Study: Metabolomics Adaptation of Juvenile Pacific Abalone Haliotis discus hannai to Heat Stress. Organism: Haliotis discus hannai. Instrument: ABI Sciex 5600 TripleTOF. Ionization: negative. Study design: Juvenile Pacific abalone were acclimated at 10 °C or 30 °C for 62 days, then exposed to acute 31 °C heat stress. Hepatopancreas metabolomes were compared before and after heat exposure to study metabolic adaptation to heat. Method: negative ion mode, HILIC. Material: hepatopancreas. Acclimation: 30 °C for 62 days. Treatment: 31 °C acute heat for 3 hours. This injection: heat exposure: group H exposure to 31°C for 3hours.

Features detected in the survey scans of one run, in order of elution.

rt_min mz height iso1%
0.91 292.079 7.7e3 23
0.91 491.049 3.2e3 -
0.91 360.077 2.4e3 -
0.92 352.200 9.6e3 -
0.92 354.200 8.6e3 -
0.92 432.133 7.6e3 -
0.92 221.894 3.0e3 -
0.92 476.299 2.4e3 -
0.92 200.806 1.8e3 -
0.92 288.751 1.6e3 -
0.92 521.278 1.5e3 -
0.93 158.851 1.4e4 -
0.93 180.835 1.1e4 -
0.93 162.847 1.0e4 -
0.93 178.851 8.2e3 -
0.93 78.684 7.0e3 -
0.93 142.923 5.1e3 -
0.93 175.879 5.0e3 -
0.93 243.776 4.2e3 -
0.93 354.819 4.0e3 -
0.93 491.045 3.8e3 34
0.93 198.806 3.3e3 -
0.93 319.896 2.6e3 -
0.93 440.818 2.2e3 -
0.93 375.788 1.7e3 -
0.93 281.978 1.4e3 -
0.94 184.832 8.2e3 -
0.94 276.832 7.9e3 -
0.94 240.760 7.7e3 -
0.94 177.875 6.5e3 -
0.94 274.835 6.3e3 -
0.94 286.753 5.4e3 -
0.94 224.894 5.1e3 -
0.94 476.086 3.9e3 29
0.94 413.137 3.9e3 -
0.94 373.792 3.4e3 -
0.94 720.243 1.7e3 -
0.94 523.286 1.4e3 -
0.95 238.764 1.1e4 -
0.95 356.816 6.6e3 -
0.95 305.101 4.7e3 -
0.95 134.938 4.1e3 -
0.95 242.760 3.0e3 -
0.95 223.892 2.8e3 -
0.95 272.835 2.3e3 -
0.95 864.570 2.0e3 -
0.95 185.019 1.9e3 -
0.95 336.111 1.9e3 -
0.95 222.775 1.8e3 -
0.95 284.747 1.8e3 -
0.95 862.578 1.6e3 -
0.95 279.791 1.5e3 -
0.95 722.241 1.3e3 -
0.97 297.169 5.5e3 -
0.97 367.234 5.2e3 -
0.97 236.766 3.9e3 -
0.97 307.100 3.8e3 -
0.97 621.289 2.4e3 -
0.97 249.987 2.4e3 -
0.97 372.074 1.9e3 -
0.97 338.103 1.7e3 -
0.97 284.753 1.6e3 -
0.98 226.891 5.8e3 -
0.98 80.676 5.7e3 -
0.98 624.285 3.6e3 45
0.98 370.057 1.8e3 -
0.98 519.277 1.5e3 -
0.98 313.977 1.4e3 -
0.99 303.898 1.2e4 -
0.99 531.281 1.1e4 29
0.99 295.933 9.0e3 -
0.99 339.994 8.4e3 -
0.99 297.931 8.3e3 -
0.99 136.936 5.0e3 -
0.99 358.816 4.9e3 -
0.99 500.296 3.5e3 -
0.99 346.193 2.7e3 -
0.99 362.252 1.5e3 -
1.00 301.901 1.2e4 -
1.00 360.074 6.2e3 -
1.00 492.325 5.6e3 -
1.00 265.954 4.9e3 -
1.00 411.035 4.8e3 -
1.00 336.995 4.0e3 -
1.00 351.064 2.5e3 -
1.00 394.096 1.9e3 -
1.00 389.050 1.8e3 -
1.00 304.101 1.8e3 -
1.00 270.024 1.5e3 -
1.01 221.033 1.2e4 -
1.01 257.009 9.2e3 -
1.01 278.062 6.0e3 -
1.01 329.191 5.5e3 -
1.01 243.028 5.1e3 -
1.01 164.051 4.6e3 -
1.01 317.899 3.9e3 -
1.01 106.985 3.8e3 -
1.01 282.059 3.5e3 -
1.01 495.259 3.4e3 -
1.01 193.427 2.7e3 -
1.01 220.157 2.5e3 -
1.01 395.267 2.4e3 -
1.01 219.184 1.9e3 -
1.01 243.970 1.5e3 -
1.01 341.992 1.4e3 -
1.02 124.012 1.3e4 -
1.02 391.243 4.4e3 15
1.02 347.239 4.3e3 -
1.02 412.073 4.1e3 -
1.02 212.033 4.0e3 -
1.02 346.074 3.7e3 -
1.02 203.021 3.6e3 -
1.02 414.072 3.6e3 -
1.02 232.972 3.3e3 -
1.02 332.211 3.2e3 -
1.02 226.997 2.6e3 -
1.02 393.063 2.4e3 -
1.02 211.071 2.4e3 -
1.02 162.026 2.3e3 -
1.02 312.068 2.3e3 -
1.02 205.134 2.2e3 -
1.02 361.073 1.9e3 -
1.02 214.041 1.7e3 -
1.02 293.951 1.5e3 -
1.02 141.930 1.5e3 -
1.02 404.051 1.4e3 -
1.03 221.035 1.0e4 -
1.03 99.930 8.6e3 -
1.03 85.033 8.2e3 -
1.03 228.045 7.2e3 -
1.03 128.668 5.3e3 -
1.03 274.089 4.8e3 -
1.03 434.280 4.2e3 -
1.03 245.022 3.3e3 -
1.03 234.053 2.6e3 -
1.03 216.005 2.6e3 -
1.03 350.216 2.3e3 -
1.03 493.323 2.2e3 -
1.03 318.011 2.2e3 -
1.03 352.039 2.1e3 -
1.03 268.025 1.9e3 -
1.03 340.996 1.8e3 -
1.03 207.147 1.7e3 -
1.03 369.200 1.7e3 -
1.03 155.985 1.5e3 -
1.04 275.033 2.7e3 -
1.04 295.243 2.1e3 -
1.05 339.216 9.7e3 -
1.05 295.054 8.4e3 -
1.05 143.114 6.4e3 -
1.05 334.226 5.4e3 -
1.05 238.014 5.4e3 -
1.05 309.221 5.2e3 -
1.05 112.959 4.5e3 -
1.05 407.206 4.3e3 36
1.05 327.306 3.7e3 -
1.05 350.220 3.4e3 -
1.05 476.299 3.3e3 -
1.05 428.195 2.7e3 -
1.05 344.074 2.5e3 -
1.05 361.256 2.3e3 -
1.05 302.236 2.0e3 -
1.05 376.237 2.0e3 -
1.05 508.224 1.8e3 -
1.05 185.091 1.8e3 -
1.05 316.100 1.5e3 -
1.05 318.116 1.4e3 -
1.05 417.002 1.4e3 -
1.06 264.980 1.3e4 -
1.06 280.078 8.8e3 -
1.06 299.072 7.9e3 -
1.06 315.212 5.2e3 24
1.06 363.212 4.7e3 -
1.06 295.240 3.9e3 -
1.06 217.037 3.6e3 -
1.06 423.274 3.2e3 -
1.06 364.032 3.0e3 -
1.06 321.257 2.8e3 -
1.06 294.194 2.5e3 -
1.06 379.205 2.5e3 -
1.06 358.218 2.4e3 -
1.06 260.109 2.3e3 -
1.06 419.228 2.1e3 -
1.06 360.214 1.8e3 -
1.06 88.008 1.8e3 -
1.06 289.191 1.7e3 -
1.06 145.056 1.5e3 -
1.06 374.201 1.4e3 -
1.06 288.104 1.3e3 -
1.07 317.227 1.5e4 20
1.07 317.027 6.7e3 -
1.07 301.231 4.6e3 -
1.07 285.196 3.0e3 -
1.07 248.092 2.6e3 -
1.07 246.971 2.2e3 -
1.07 487.331 2.2e3 -
1.07 341.213 1.4e3 -
1.08 299.215 1.8e3 -
1.08 228.216 1.7e3 -
1.10 244.056 6.5e3 -
1.10 213.159 3.6e3 -
1.10 387.165 3.5e3 -
1.10 367.230 2.9e3 -
1.10 239.071 2.7e3 -
1.10 663.349 2.6e3 52
1.10 360.210 1.5e3 -
1.11 222.091 7.6e3 -
1.11 449.291 4.1e3 31
1.11 518.861 3.3e3 -
1.11 369.046 2.9e3 -
1.11 283.038 2.2e3 -
1.11 663.355 2.0e3 66
1.11 323.013 1.9e3 -
1.11 66.012 1.8e3 -
1.11 504.226 1.8e3 -
1.12 199.143 1.2e4 11
1.12 208.057 8.2e3 -
1.12 291.210 5.6e3 21
1.12 269.225 4.8e3 21
1.12 380.079 3.8e3 28
1.12 211.143 3.5e3 -
1.12 273.067 3.4e3 -
1.12 402.177 3.1e3 27
1.12 392.178 3.0e3 -
1.12 456.228 3.0e3 -
1.12 226.130 2.6e3 -
1.12 472.872 2.2e3 -
1.12 470.875 2.0e3 -
1.12 480.187 1.8e3 -
1.12 97.992 1.6e3 -
1.12 372.201 1.5e3 -
1.12 273.197 1.3e3 -
1.13 171.110 6.0e3 -
1.13 161.053 6.0e3 -
1.13 385.150 4.6e3 35
1.13 220.075 3.2e3 -
1.13 169.094 2.5e3 -
1.13 750.297 2.1e3 -
1.14 271.240 6.6e3 -
1.14 377.192 3.6e3 26
1.14 510.336 3.3e3 -
1.14 221.071 3.1e3 -
1.14 322.183 2.8e3 -
1.14 262.087 2.0e3 -
1.16 421.243 1.4e4 24
1.16 385.263 1.3e4 26
1.16 448.263 1.1e4 -
1.16 555.265 8.9e3 -
1.16 319.147 4.9e3 -
1.16 509.254 4.4e3 -
1.16 234.055 3.5e3 -
1.16 607.288 3.3e3 33
1.16 695.340 3.3e3 43
1.16 371.059 3.2e3 -
1.16 703.294 3.1e3 -
1.16 497.271 2.6e3 -
1.16 680.258 2.4e3 -
1.16 466.103 2.2e3 -
1.16 102.024 2.1e3 -
1.16 355.052 1.7e3 -
1.17 337.134 8.0e3 26
1.17 337.254 5.8e3 -
1.17 270.024 5.2e3 27
1.17 565.270 4.4e3 54
1.17 630.279 3.4e3 39
1.17 197.021 2.6e3 -
1.17 474.264 2.3e3 -
1.17 290.119 1.9e3 -
1.17 260.071 1.6e3 -
1.17 299.274 1.6e3 -
1.18 1089.554 9.2e3 79
1.18 549.274 8.9e3 44
1.18 487.273 8.2e3 -
1.18 244.058 5.4e3 -
1.18 336.240 4.3e3 -
1.18 232.001 4.3e3 -
1.18 707.318 3.8e3 43
1.18 550.279 3.7e3 35
1.18 1065.557 2.8e3 80
1.18 344.201 2.6e3 -
1.18 346.198 2.5e3 -
1.18 530.260 2.4e3 -
1.18 331.031 2.2e3 -
1.18 580.284 2.1e3 -
1.18 252.103 1.7e3 -
1.18 347.202 1.6e3 -
1.18 386.147 1.6e3 -
1.18 216.043 1.5e3 -
1.18 486.266 1.5e3 -
1.18 266.164 1.4e3 -
1.18 606.296 1.4e3 -
1.18 333.036 1.4e3 -
1.18 633.215 1.4e3 -
1.18 460.250 1.3e3 -
1.19 549.279 9.9e3 39
1.19 489.288 5.3e3 38
1.19 488.277 5.0e3 -
1.19 679.254 4.6e3 -
1.19 263.001 3.2e3 -
1.19 556.268 3.1e3 -
1.19 596.280 3.1e3 48
1.19 346.055 2.3e3 -
1.19 1105.538 1.8e3 -
1.19 491.239 1.7e3 -
1.19 704.297 1.6e3 -
1.19 581.266 1.6e3 -
1.19 756.264 1.5e3 -
1.20 331.207 1.2e4 26
1.20 547.261 9.7e3 -
1.20 298.089 8.3e3 -
1.20 115.045 7.8e3 -
1.20 629.276 7.8e3 -
1.20 313.196 4.7e3 -
1.20 71.017 2.8e3 -
1.20 440.232 1.9e3 -
1.20 346.194 1.9e3 -
1.20 367.267 1.9e3 -
1.20 358.987 1.7e3 -
1.20 360.984 1.6e3 -
1.20 1130.572 1.5e3 67
1.20 1191.560 1.5e3 -
1.20 352.235 1.4e3 -
1.21 218.023 1.6e4 13
1.21 769.540 1.0e4 47
1.21 1121.552 5.4e3 76
1.21 618.263 4.6e3 42
1.21 231.055 2.8e3 -
1.21 279.246 1.6e3 -
1.21 268.058 1.4e3 -
1.22 767.527 1.4e4 42
1.22 278.120 1.0e4 13
1.22 236.035 9.8e3 -
1.22 257.951 8.8e3 -
1.22 295.062 8.8e3 -
1.22 207.060 8.3e3 -
1.22 202.027 6.7e3 -
1.22 357.096 5.2e3 25
1.22 190.038 3.8e3 -
1.22 272.083 3.4e3 -
1.22 422.219 2.4e3 -
1.22 340.218 2.4e3 -
1.22 546.254 1.9e3 -
1.22 310.091 1.4e3 -
1.22 338.257 1.3e3 -
1.22 229.026 1.3e3 -
1.23 289.194 1.1e4 -
1.23 329.191 7.5e3 26
1.23 285.138 4.8e3 -
1.23 360.165 4.6e3 -
1.23 151.013 4.0e3 -
1.23 624.286 3.8e3 31
1.23 319.243 3.5e3 -
1.23 347.238 2.8e3 -
1.23 289.064 2.6e3 -
1.23 500.297 2.3e3 -
1.23 299.092 2.0e3 -
1.23 395.241 1.9e3 -
1.23 590.267 1.9e3 -
1.23 214.154 1.5e3 -
1.25 307.206 1.4e4 30
1.25 316.170 1.2e4 23
1.25 259.947 3.1e3 -
1.25 659.332 2.7e3 -
1.25 185.012 2.0e3 -
1.25 249.161 1.5e3 -
1.25 193.096 1.3e3 -
1.26 420.204 5.7e3 -
1.26 326.203 4.2e3 -
1.26 215.176 4.0e3 -
1.26 306.193 3.7e3 -
1.26 604.260 3.0e3 -
1.26 63.965 2.7e3 -
1.26 497.274 2.6e3 -
1.26 213.017 2.6e3 -
1.26 220.157 2.5e3 -
1.26 127.056 2.0e3 -
1.26 410.126 1.7e3 -
1.26 310.224 1.6e3 -
1.26 455.157 1.6e3 -
1.26 390.213 1.6e3 -
1.26 292.022 1.5e3 -
1.26 354.048 1.5e3 -
1.27 150.001 7.0e3 -
1.27 137.992 4.3e3 -
1.27 248.029 4.2e3 -
1.27 182.021 3.9e3 -
1.27 302.120 3.1e3 -
1.27 380.230 3.0e3 -
1.27 253.040 2.9e3 -
1.27 228.008 2.6e3 -
1.27 419.180 2.5e3 -
1.27 158.918 2.3e3 -
1.27 543.171 2.1e3 -
1.27 450.311 2.1e3 -
1.27 511.239 2.0e3 54
1.27 197.126 1.7e3 -
1.27 177.005 1.3e3 -
1.28 254.024 2.7e3 -
1.28 389.002 2.4e3 -
1.28 741.513 1.6e3 58
